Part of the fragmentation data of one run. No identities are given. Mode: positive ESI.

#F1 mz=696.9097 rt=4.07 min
133.084: 100
89.059: 43
177.114: 42
393.209: 28
688.383: 24
221.139: 20
481.265: 17
261.129: 17
525.285: 16
186.121: 13
375.196: 13
371.227: 11
569.320: 11
87.044: 10
587.871: 10
327.198: 9
99.044: 9
131.069: 9
685.916: 9
331.177: 8
688.880: 8
349.182: 8
199.100: 8
137.059: 8
239.152: 8
437.231: 8
287.149: 7
183.149: 7
438.232: 7
283.175: 7
644.858: 7
111.044: 7
526.302: 7
689.381: 7
265.165: 6
397.241: 6

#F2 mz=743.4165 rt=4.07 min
740.402: 100
133.085: 98
740.900: 94
741.404: 91
177.110: 80
393.208: 55
349.186: 52
89.058: 38
741.901: 37
677.365: 34
696.345: 32
732.396: 32
569.297: 29
659.360: 28
309.158: 27
412.224: 27
741.269: 26
261.131: 26
327.198: 25
688.406: 23
313.162: 22
733.412: 22
437.242: 21
482.767: 21
525.274: 21
733.805: 20
481.266: 20

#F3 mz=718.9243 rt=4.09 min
133.085: 100
89.059: 46
710.897: 32
177.111: 30
710.397: 21
371.231: 20
199.095: 16
309.192: 16
131.068: 15
265.166: 15
349.186: 15
327.202: 14
239.146: 14
305.161: 14
195.125: 13
86.096: 13
261.133: 13
331.175: 12
692.366: 11
243.123: 11
699.900: 10
73.065: 10
221.133: 9
717.284: 9
393.204: 9
503.311: 8
219.122: 8
155.079: 8
717.378: 8
592.389: 8
227.132: 8
688.383: 8
409.183: 8

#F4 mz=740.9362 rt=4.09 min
133.084: 100
177.113: 54
740.926: 36
89.060: 34
265.166: 24
221.140: 20
393.201: 17
283.170: 15
239.151: 15
87.044: 14
327.204: 13
622.033: 13
733.421: 12
678.869: 12
699.391: 12
540.596: 11
413.236: 11
375.199: 10
527.301: 10
525.293: 10
371.232: 10
482.269: 10

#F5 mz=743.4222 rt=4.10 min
133.085: 100
740.394: 36
89.058: 31
177.112: 25
740.902: 22
741.396: 18
371.230: 17
419.224: 17
393.204: 13
327.192: 13
740.333: 11
305.163: 10
741.885: 9
155.070: 9
232.135: 9
332.179: 9
134.093: 9
137.061: 9
175.096: 9
481.261: 9
221.139: 9
377.219: 9
543.318: 8
284.177: 8
426.248: 8
287.148: 8
117.089: 8
351.227: 8
412.221: 8
732.418: 8

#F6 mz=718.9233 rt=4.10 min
133.085: 100
89.059: 53
177.110: 38
711.400: 20
481.255: 17
287.146: 17
710.900: 17
305.157: 16
375.199: 15
437.234: 15
415.247: 15
525.285: 15
349.174: 15
327.203: 14
393.208: 13
134.089: 12
710.397: 12
419.231: 11
195.122: 11
239.148: 11
309.183: 9
283.180: 9
175.096: 9
217.109: 8
131.068: 8
129.053: 8
715.328: 8
569.315: 7
463.249: 7
252.124: 7
699.374: 7
243.122: 7
307.170: 7
507.274: 7
332.397: 7
547.288: 7

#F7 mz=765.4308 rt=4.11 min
133.085: 100
762.404: 61
763.417: 61
177.113: 57
762.948: 50
221.141: 37
371.223: 33
699.358: 32
89.058: 32
419.221: 31
755.426: 31
349.191: 29
597.714: 27
762.903: 26
754.428: 26
614.337: 25
741.397: 24
207.102: 24
437.241: 24

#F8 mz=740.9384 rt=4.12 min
133.084: 100
89.058: 84
177.113: 47
732.416: 31
327.201: 30
87.043: 29
415.251: 21
349.179: 20
525.295: 19
569.317: 18
199.100: 17
178.113: 16
437.230: 16
393.208: 16
739.398: 15
221.134: 15
157.083: 14
331.174: 14
283.179: 13
547.321: 13
697.768: 13
239.147: 13
195.126: 12
375.197: 12
371.204: 11
416.258: 11
732.925: 11
219.080: 11

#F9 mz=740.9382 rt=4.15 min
133.085: 100
177.111: 58
89.059: 53
221.137: 35
507.280: 22
331.178: 20
463.248: 20
525.292: 18
309.189: 18
265.165: 17
371.227: 17
134.092: 16
175.095: 16
591.356: 16
327.200: 16
283.169: 15
397.244: 14
437.247: 12
87.044: 12
243.119: 12
349.185: 12
155.067: 12
307.182: 12
534.251: 12
311.203: 12
240.149: 11

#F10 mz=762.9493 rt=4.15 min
133.084: 100
305.158: 58
177.108: 44
481.260: 36
261.129: 32
221.139: 28
283.172: 27
754.439: 27
89.057: 26
393.211: 24
327.202: 22
287.151: 20
755.419: 19
175.101: 19
375.209: 19
622.023: 17

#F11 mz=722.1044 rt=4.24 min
133.084: 100
89.058: 30
177.111: 21
283.171: 17
87.043: 17
327.204: 15
221.139: 10
525.290: 9
217.103: 9
481.263: 8
415.255: 8
131.070: 8
371.224: 7
393.211: 7
134.086: 6
201.112: 6
585.293: 6
305.152: 5
569.314: 5
265.158: 5
463.252: 5
437.240: 5
175.096: 5
404.950: 5

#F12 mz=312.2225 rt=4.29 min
85.027: 100
123.115: 42
81.070: 31
60.080: 9
105.069: 7
95.086: 6
102.971: 6
123.079: 6
110.061: 5
128.959: 5

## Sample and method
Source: Homo sapiens
MS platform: maXis
Study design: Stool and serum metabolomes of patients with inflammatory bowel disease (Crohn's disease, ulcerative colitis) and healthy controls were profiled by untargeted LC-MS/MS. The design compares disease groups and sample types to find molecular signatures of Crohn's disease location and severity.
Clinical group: Crohn's disease
Material: feces
Study: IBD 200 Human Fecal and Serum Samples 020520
